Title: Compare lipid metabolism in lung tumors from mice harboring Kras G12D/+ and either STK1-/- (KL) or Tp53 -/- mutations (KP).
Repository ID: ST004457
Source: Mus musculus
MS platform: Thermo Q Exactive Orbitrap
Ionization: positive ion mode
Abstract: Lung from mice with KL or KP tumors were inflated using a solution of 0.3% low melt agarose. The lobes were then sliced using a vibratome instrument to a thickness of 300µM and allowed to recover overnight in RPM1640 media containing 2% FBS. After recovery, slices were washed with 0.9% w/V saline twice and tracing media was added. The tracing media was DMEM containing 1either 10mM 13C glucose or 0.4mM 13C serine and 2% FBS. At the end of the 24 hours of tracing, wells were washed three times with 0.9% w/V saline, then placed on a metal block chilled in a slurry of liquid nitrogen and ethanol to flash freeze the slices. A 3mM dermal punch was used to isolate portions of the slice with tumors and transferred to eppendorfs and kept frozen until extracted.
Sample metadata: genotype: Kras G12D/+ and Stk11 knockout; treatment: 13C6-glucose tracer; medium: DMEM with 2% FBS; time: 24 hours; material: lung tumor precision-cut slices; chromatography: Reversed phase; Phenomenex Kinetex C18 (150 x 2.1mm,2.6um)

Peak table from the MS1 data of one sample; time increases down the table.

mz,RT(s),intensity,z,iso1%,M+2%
579.580,767,2.8e6,1,50,-
568.543,767,2.7e6,-,-,-
585.600,767,2.6e6,-,-,-
577.573,767,2.2e6,-,-,-
623.503,767,2.2e6,1,53,-
578.577,767,1.6e6,-,-,-
587.607,767,1.5e6,-,-,-
912.838,767,1.2e6,-,-,-
1492.160,767,1.1e6,-,-,-
663.496,767,1.1e6,-,-,-
1536.228,767,1.0e6,-,-,-
780.590,768,8.7e6,1,52,-
533.506,768,7.4e6,-,-,-
548.556,768,6.4e6,1,44,-
599.610,768,5.9e6,1,43,-
544.543,768,5.7e6,1,56,-
542.536,768,5.0e6,-,-,-
530.496,768,4.3e6,-,-,-
552.570,768,3.2e6,-,-,-
566.475,768,2.3e6,-,-,-
566.536,768,1.9e6,-,-,-
596.525,768,1.8e6,1,36,-
599.535,768,1.4e6,-,-,-
554.576,768,1.2e6,-,-,-
843.648,768,4.7e6,-,-,-
626.514,768,2.4e6,1,50,-
807.635,768,1.8e6,1,57,-
845.656,768,1.8e6,1,57,-
666.506,768,1.3e6,-,-,-
851.710,768,1.3e6,-,-,-
1532.136,768,1.2e6,1,65,-
882.754,769,4.2e6,1,50,16
925.726,769,1.6e6,-,-,-
926.729,769,1.6e6,-,-,-
1600.224,769,1.2e6,1,117,-
561.488,769,1.1e6,-,-,-
839.695,769,9.9e5,-,-,-
1550.211,769,5.8e6,1,96,43
620.524,769,3.0e6,-,-,-
850.630,769,1.6e6,-,-,-
846.637,769,1.6e6,1,55,-
782.598,769,1.4e6,-,-,-
564.498,769,1.0e6,-,-,-
757.585,770,7.7e6,1,37,-
842.645,770,7.6e6,-,-,-
1542.178,770,2.1e6,1,123,51
1498.121,770,1.9e6,1,110,-
760.620,770,1.4e6,-,-,-
1611.253,770,1.2e6,-,-,-
1567.186,770,1.2e6,1,83,43
617.514,770,5.7e6,1,41,-
731.579,770,3.8e6,-,-,-
803.667,770,3.6e6,1,60,71
1534.177,770,3.1e6,1,89,59
708.557,770,2.9e6,1,56,-
801.660,770,2.5e6,1,82,-
1584.234,770,2.0e6,1,120,68
844.652,770,2.0e6,-,-,-
807.680,770,1.9e6,1,59,39
888.648,770,1.6e6,-,-,-
613.556,770,9.9e5,-,-,-
826.572,770,9.4e5,-,-,-
605.550,771,3.7e6,1,40,-
602.514,771,2.6e6,1,42,-
800.656,771,1.8e6,-,-,-
799.653,771,1.3e6,-,-,-
1562.242,771,1.3e6,-,-,-
838.690,771,1.2e6,-,-,-
798.650,771,1.1e6,-,-,-
621.528,771,1.0e6,-,-,-
711.567,771,4.5e6,1,41,-
592.566,771,1.4e6,-,-,-
806.679,771,1.4e6,-,-,-
814.613,771,1.2e6,-,-,-
1576.227,772,1.0e7,1,102,57
730.575,772,6.6e6,-,-,-
1522.178,772,2.4e6,1,77,-
1492.131,772,1.6e6,1,121,81
1566.183,772,1.3e6,-,-,-
796.676,772,1.2e6,-,-,-
1608.291,772,9.0e5,-,-,-
574.555,772,1.1e6,-,-,-
1521.167,772,1.0e6,-,-,-
628.603,772,1.0e6,-,-,-
1626.241,773,3.2e6,1,102,62
827.721,773,2.1e6,-,-,-
1596.314,773,1.6e6,1,96,72
1589.236,773,1.5e6,1,79,-
1572.249,773,1.1e6,-,-,-
1557.231,773,5.3e6,1,116,-
1649.294,773,4.2e6,1,117,66
1573.263,773,3.6e6,1,102,67
716.559,773,2.4e6,1,51,-
1563.219,773,1.7e6,1,92,-
1529.237,773,1.6e6,1,62,103
758.607,773,1.1e6,-,-,-
655.566,773,1.0e6,-,-,-
1607.244,774,3.5e6,1,103,52
808.667,774,2.0e6,-,-,-
821.701,774,1.9e6,-,-,-
822.704,774,1.8e6,-,-,-
849.624,774,1.6e6,-,-,-
1584.190,774,1.5e6,1,77,-
614.514,774,1.2e6,-,-,-
1577.278,774,1.0e6,-,-,-
1545.231,774,2.0e6,1,94,-
829.729,774,1.1e6,-,-,-
828.725,774,1.0e6,-,-,-
1571.248,774,1.0e6,-,-,-
818.566,775,1.5e6,-,-,-
600.579,775,1.1e6,-,-,-
823.709,775,3.0e6,1,70,79
593.555,775,2.1e6,-,-,-
594.558,775,1.6e6,-,-,-
860.614,775,1.5e6,-,-,-
556.511,775,1.3e6,-,-,-
564.538,776,4.6e6,1,44,-
946.719,776,4.4e6,1,76,31
560.525,776,3.9e6,-,-,-
595.562,776,3.0e6,1,59,-
601.582,776,2.4e6,-,-,-
561.529,776,2.3e6,-,-,-
774.639,776,1.1e6,-,-,-
775.642,776,1.0e6,-,-,-
567.498,777,1.0e7,1,37,11
570.509,777,4.2e6,1,39,-
597.569,777,3.9e6,1,55,-
599.575,777,3.8e6,-,-,-
566.544,777,2.8e6,1,34,24
558.519,777,2.5e6,-,-,-
559.522,777,2.1e6,-,-,-
1136.803,777,1.4e6,-,-,-
591.549,777,9.4e5,-,-,-
592.552,777,9.2e5,-,-,-
557.515,777,9.2e5,-,-,-
562.532,777,4.7e6,1,48,-
782.597,777,1.9e6,1,61,-
825.646,777,9.4e5,-,-,-
804.591,778,2.9e6,1,60,-
592.490,778,2.9e6,1,37,-
820.584,778,1.3e6,-,-,-
507.477,778,1.2e6,-,-,-
589.480,778,6.5e6,1,43,11
1339.884,778,5.9e6,1,81,34
630.619,778,1.0e6,-,-,-
757.708,779,8.0e6,1,47,19
618.582,779,4.5e6,1,40,-
862.632,779,4.1e6,1,71,-
954.724,779,1.8e6,1,71,-
826.632,779,1.5e6,1,59,-
851.710,779,1.4e6,-,-,-
994.717,779,1.3e6,-,-,-
605.454,779,1.3e6,-,-,-
574.491,779,1.0e6,-,-,-
810.656,779,1.0e6,-,-,-
938.664,779,9.6e5,-,-,-
984.775,779,9.3e5,-,-,-
600.571,779,4.2e6,1,34,-
828.692,779,1.5e6,-,-,-
808.740,779,1.5e6,1,74,-
790.576,779,1.4e6,1,63,-
525.488,779,1.1e6,-,-,-
933.867,779,9.4e5,-,-,-
666.506,780,1.0e7,1,41,10
669.577,780,3.3e6,-,-,-
675.598,780,3.2e6,1,25,28
590.514,780,2.9e6,1,40,-
799.642,780,2.8e6,-,-,-
760.621,780,2.8e6,1,45,-
670.581,780,2.3e6,-,-,-
1020.802,780,1.9e6,1,66,-
682.480,780,1.7e6,-,-,-
813.548,780,1.4e6,-,-,-
666.567,780,1.3e6,-,-,-
626.513,780,1.0e7,1,44,12
663.496,780,1.0e7,1,44,12
772.585,780,8.3e6,1,40,-
671.584,780,5.4e6,1,50,80
621.485,780,5.0e6,1,46,-
667.570,780,2.2e6,-,-,-
573.488,780,2.1e6,-,-,-
718.598,780,1.9e6,-,-,-
679.470,780,1.3e6,-,-,-
804.626,780,1.1e6,-,-,-
820.739,780,9.6e5,-,-,-
865.711,781,4.4e6,-,-,-
581.493,781,2.4e6,1,40,-
668.574,781,1.9e6,-,-,-
793.594,781,1.1e6,-,-,-
972.793,781,1.1e7,-,-,-
915.667,781,1.4e6,-,-,-
775.595,781,1.1e6,-,-,-
800.643,781,1.0e6,-,-,-
868.723,782,9.4e5,1,75,-
785.582,782,1.4e6,-,-,-
640.603,782,1.3e6,-,-,-
866.714,782,1.2e6,-,-,-
640.530,782,1.2e6,-,-,-
774.591,782,9.4e5,-,-,-
917.674,782,9.3e5,-,-,-
928.833,783,5.6e6,1,68,-
925.726,783,4.8e6,1,73,-
888.648,783,4.7e6,1,56,-
846.601,783,3.2e6,1,49,-
973.796,783,3.0e6,-,-,-
837.619,783,1.6e6,-,-,-
912.838,783,1.6e6,-,-,-
941.700,783,1.5e6,1,68,-
752.676,783,1.3e6,-,-,-
719.602,783,9.8e5,-,-,-
806.607,783,1.0e6,1,56,-
692.559,783,9.0e5,-,-,-
758.222,784,9.3e6,1,64,45
954.849,784,7.2e6,-,-,-
864.708,784,6.0e6,-,-,-
821.651,784,2.6e6,1,45,-
875.710,784,2.1e6,1,56,-
742.574,784,1.5e6,1,52,-
776.617,784,7.7e6,1,49,14
848.653,784,3.7e6,1,57,-
975.742,784,2.3e6,-,-,-
812.544,784,2.2e6,-,-,-
644.574,784,1.7e6,-,-,-
836.543,784,1.4e6,-,-,-
1004.864,784,1.1e6,1,90,-
940.833,784,9.6e5,-,-,-
859.667,784,9.2e5,1,74,-
704.559,785,7.3e6,1,51,10
756.591,785,3.0e6,1,49,-
647.584,785,2.8e6,1,62,82
694.598,785,2.4e6,1,54,-
645.578,785,2.2e6,-,-,-
792.591,785,1.8e6,-,-,-
651.597,785,1.6e6,-,-,-
643.571,785,1.5e6,-,-,-
748.585,785,1.0e6,-,-,-
840.574,785,1.0e6,-,-,-
790.559,785,3.6e6,1,52,-
658.480,785,2.2e6,1,44,-
646.581,785,2.0e6,-,-,-
703.575,785,1.9e6,-,-,-
779.627,785,1.7e6,-,-,-
689.644,785,1.6e6,1,51,-
829.679,785,1.2e6,-,-,-
709.548,785,9.5e5,-,-,-
798.638,786,7.0e6,-,-,-
592.530,786,6.5e6,1,37,-
1048.758,786,1.6e6,1,63,-
976.746,786,1.4e6,-,-,-
878.685,786,9.5e5,-,-,-
655.470,786,2.7e6,1,46,-
780.626,786,2.1e6,1,45,-
769.594,786,2.1e6,-,-,-
756.553,786,1.9e6,1,63,-
699.553,786,1.4e6,-,-,-
930.840,786,1.2e6,-,-,-
597.486,786,1.2e6,-,-,-
808.583,786,1.1e6,-,-,-
886.630,786,1.0e6,1,58,-
788.544,786,1.0e6,-,-,-
576.538,786,9.8e5,-,-,-
754.537,786,8.9e5,-,-,-
666.579,787,7.3e6,1,43,13
955.852,787,4.8e6,-,-,-
667.530,787,4.4e6,1,41,-
692.522,787,2.8e6,1,44,-
783.599,787,1.4e6,-,-,-
537.488,788,1.0e7,1,32,8
540.498,788,5.1e6,1,32,-
798.602,788,4.4e6,-,-,-
572.525,788,4.3e6,1,42,-
689.511,788,4.1e6,1,39,-
649.519,788,2.2e6,-,-,-
634.481,788,1.7e6,1,36,-
650.522,788,1.5e6,-,-,-
913.842,788,1.3e6,-,-,-
652.528,788,1.3e6,1,60,-
771.638,788,1.1e6,-,-,-
625.591,788,7.9e6,-,-,-
596.524,788,7.6e6,1,41,10
621.577,788,5.7e6,1,59,-
642.545,788,4.9e6,1,46,-
619.570,788,3.0e6,-,-,-
620.574,788,2.2e6,-,-,-
948.735,788,1.8e6,1,58,-
697.608,788,1.3e6,-,-,-
793.702,788,1.2e6,-,-,-
623.584,789,6.6e6,1,53,-
590.554,789,3.7e6,1,40,-
670.540,789,3.5e6,1,47,-
631.470,789,3.1e6,1,40,-
617.563,789,1.8e6,-,-,-
706.575,789,1.8e6,1,43,-
629.606,789,1.4e6,-,-,-
924.789,789,1.3e6,-,-,-
582.527,789,1.2e6,-,-,-
860.806,789,1.1e6,-,-,-
585.538,789,1.1e6,-,-,-
872.637,789,1.1e6,-,-,-
588.547,789,3.9e6,1,47,-
586.541,789,3.5e6,1,43,-
592.560,789,2.6e6,1,31,-
739.588,789,2.0e6,1,42,-
978.849,789,1.5e6,-,-,-
533.493,789,1.5e6,-,-,-
915.858,789,1.5e6,-,-,-
584.535,789,1.2e6,-,-,-
583.530,789,1.1e6,-,-,-
1122.774,790,3.5e6,1,83,32
843.658,790,2.9e6,1,56,39
956.862,790,2.6e6,-,-,-
704.523,790,9.9e5,-,-,-
764.676,790,4.8e6,1,47,20
812.618,790,1.4e6,-,-,-
730.539,790,9.9e5,-,-,-
886.823,790,9.1e5,-,-,-
835.666,791,9.9e6,-,-,-
802.632,791,7.1e6,1,53,17
819.705,791,5.3e6,1,44,-
825.724,791,4.4e6,1,45,77
823.718,791,3.2e6,1,78,-
829.737,791,3.1e6,1,39,47
872.616,791,3.0e6,-,-,-
992.759,791,1.0e6,-,-,-
771.608,791,1.0e6,-,-,-
822.715,791,1.7e6,-,-,-
957.867,791,1.7e6,-,-,-
865.842,791,1.5e6,-,-,-
846.621,791,1.0e6,-,-,-
800.617,792,1.0e6,-,-,-
974.751,792,2.6e6,-,-,-
784.614,792,2.1e6,-,-,-
1000.759,792,1.9e6,1,70,-
873.620,792,1.5e6,1,33,-
752.635,792,9.1e5,1,59,-
914.664,793,5.7e6,1,56,21
960.735,793,2.7e6,1,52,-
852.647,793,1.1e6,-,-,-
917.674,793,1.1e6,-,-,-
805.643,793,1.1e6,-,-,-
796.739,793,1.0e6,-,-,-
917.836,793,9.5e5,-,-,-
684.496,793,9.1e5,-,-,-
618.546,794,8.9e6,1,39,11
772.622,794,8.4e6,1,53,-
625.519,794,7.5e6,1,43,14
628.529,794,6.8e6,1,41,7
665.512,794,6.4e6,1,35,-
668.521,794,5.0e6,1,42,-
902.759,794,2.5e6,1,64,-
620.598,794,2.3e6,1,49,-
1276.354,794,2.3e6,1,111,-
864.838,794,2.2e6,-,-,-
681.485,794,1.1e6,-,-,-
949.795,794,1.1e6,-,-,-
825.684,794,9.9e6,1,63,17
710.572,794,6.2e6,1,48,23
713.582,794,5.4e6,1,51,34
806.607,794,4.5e6,1,52,-
698.255,794,3.1e6,1,53,35
1279.353,794,2.4e6,1,61,-
802.573,794,2.2e6,1,57,-
666.546,794,2.0e6,1,55,-
1098.774,794,1.9e6,1,56,33
910.822,794,1.6e6,1,65,-
568.535,795,9.4e6,1,39,10
664.624,795,7.4e6,1,52,16
996.801,795,3.0e6,1,63,33
1136.804,795,2.6e6,1,67,-
775.668,795,2.5e6,1,58,-
772.676,795,1.7e6,1,48,45
806.646,795,1.0e6,-,-,-
626.572,795,1.0e6,-,-,-
951.742,795,9.5e5,1,68,-
613.519,795,9.2e5,-,-,-
848.616,796,9.7e6,1,48,17
784.667,796,9.1e6,1,48,15
722.681,796,7.3e6,1,53,15
603.572,796,7.3e6,1,38,-
641.512,796,5.4e6,1,40,-
598.541,796,4.4e6,1,39,-
901.726,796,3.6e6,1,55,20
1278.353,796,2.7e6,-,-,-
566.514,796,2.7e6,1,37,-
846.637,796,2.5e6,1,56,-
914.854,796,2.3e6,-,-,-
644.522,796,2.2e6,1,58,-
766.655,796,2.1e6,1,44,-
933.867,796,1.3e6,-,-,-
877.725,796,1.1e6,1,46,-
979.852,796,1.0e6,-,-,-
616.530,796,9.3e6,1,44,-
732.591,796,7.3e6,1,47,11
619.530,796,6.2e6,1,47,10
563.503,796,4.8e6,1,39,-
1074.774,796,4.0e6,1,67,27
745.622,796,3.9e6,1,43,-
622.540,796,3.7e6,1,30,-
632.598,796,1.5e6,1,54,-
828.647,796,9.4e5,-,-,-
